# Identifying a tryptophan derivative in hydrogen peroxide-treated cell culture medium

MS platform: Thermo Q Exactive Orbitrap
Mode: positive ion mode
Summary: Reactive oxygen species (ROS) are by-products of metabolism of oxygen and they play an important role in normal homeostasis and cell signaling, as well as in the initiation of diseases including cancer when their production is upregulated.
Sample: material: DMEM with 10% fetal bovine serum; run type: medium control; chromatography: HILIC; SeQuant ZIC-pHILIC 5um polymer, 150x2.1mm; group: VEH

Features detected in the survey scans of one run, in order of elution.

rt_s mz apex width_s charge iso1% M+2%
170 276.2161 8.7e4 8 - - -
170 309.1687 8.6e4 13 - - -
170 413.3225 8.5e4 15 - - -
170 134.0963 8.5e4 9 - - -
170 293.1739 8.2e4 7 - - -
170 191.1426 8.1e4 24 - - -
170 787.6667 7.9e4 47 - - -
170 293.2103 7.1e4 15 - - -
172 277.7110 3.2e5 19 - - -
172 329.0042 1.9e5 15 - - -
172 302.2317 1.9e5 14 - - -
172 404.0591 1.7e5 13 - - -
172 313.2364 1.6e5 18 - - -
172 237.1114 1.5e5 17 - - -
172 326.1952 1.5e5 11 - - -
172 119.0493 1.4e5 19 - - -
172 278.2470 1.3e5 15 - - -
172 195.0647 1.2e5 11 - - -
172 253.2154 1.2e5 15 - - -
172 314.1952 1.0e5 10 - - -
172 485.3575 9.8e4 15 - - -
172 93.0703 8.7e4 14 - - -
172 341.1528 8.6e4 11 - - -
172 165.0545 8.2e4 8 - - -
172 309.2053 7.6e4 18 - - -
172 352.3048 7.5e4 11 - - -
172 253.1061 7.1e4 8 - - -
174 413.1753 2.2e5 16 - - -
174 328.2109 2.2e5 14 - - -
174 372.1542 1.8e5 14 - - -
174 429.2058 1.6e5 13 - - -
174 436.2530 1.5e5 11 - - -
174 459.2337 1.4e5 10 - - -
174 236.1122 1.4e5 11 - - -
174 369.1689 1.3e5 15 - - -
174 315.2520 1.3e5 15 - - -
174 507.1831 1.2e5 15 - - -
174 286.2732 1.2e5 15 - - -
174 98.8877 1.1e5 11 - - -
174 285.2052 1.0e5 14 - - -
174 193.1009 1.0e5 11 - - -
174 270.1842 9.9e4 15 - - -
174 296.2576 9.7e4 14 - - -
174 269.1738 9.4e4 24 - - -
174 281.1010 9.0e4 14 - - -
174 253.1790 8.5e4 19 - - -
174 265.1790 8.1e4 15 - - -
174 121.0285 7.9e4 11 - - -
174 311.1634 7.7e4 11 - - -
174 460.2680 6.9e4 6 - - -
174 324.1795 6.8e4 8 - - -
174 370.2576 6.3e4 11 - - -
175 186.1121 3.3e5 14 - - -
175 258.2056 3.1e5 15 - - -
175 239.1270 2.6e5 17 - - -
175 91.0547 2.4e5 18 - - -
175 269.2102 2.3e5 14 - - -
175 233.1927 1.9e5 15 - - -
175 210.1345 1.6e5 9 - - -
175 235.1322 1.6e5 18 - - -
175 229.0966 1.6e5 12 - - -
175 246.0973 1.5e5 14 - - -
175 201.1018 1.2e5 11 - - -
175 291.1581 1.1e5 12 - - -
175 255.1219 1.0e5 15 - - -
175 281.2661 1.0e5 16 - - -
175 304.2625 1.0e5 18 - - -
175 294.2422 1.0e5 15 - - -
175 444.2231 9.9e4 12 - - -
175 409.1608 9.7e4 14 - - -
175 249.1114 9.7e4 13 - - -
175 361.9846 8.6e4 23 - - -
175 564.3006 8.2e4 13 - - -
175 251.1996 7.7e4 13 - - -
175 330.1148 7.5e4 11 - - -
175 213.1480 6.9e4 8 - - -
175 815.6963 6.3e4 25 - - -
176 116.0530 2.9e5 16 - - -
176 367.2681 2.8e5 14 - - -
176 246.1480 1.5e5 12 - - -
176 225.1480 1.4e5 19 - - -
176 283.1319 1.1e5 9 - - -
176 311.2206 1.1e5 15 - - -
176 269.1376 1.1e5 17 - - -
176 328.1532 9.8e4 12 - - -
176 215.1570 9.4e4 7 - - -
176 244.2264 9.0e4 13 - - -
176 163.0750 8.2e4 10 - - -
178 211.1687 1.6e5 18 - - -
178 213.0906 1.5e5 13 - - -
178 218.0663 1.4e5 11 - - -
178 194.1395 1.2e5 7 - - -
178 456.3157 1.0e5 12 - - -
178 286.3094 1.0e5 14 - - -
178 178.1118 9.9e4 19 - - -
178 267.1848 9.9e4 13 - - -
178 239.1634 9.0e4 17 - - -
178 386.1701 9.0e4 13 - - -
178 197.1530 8.3e4 14 - - -
178 237.1477 6.9e4 18 - - -
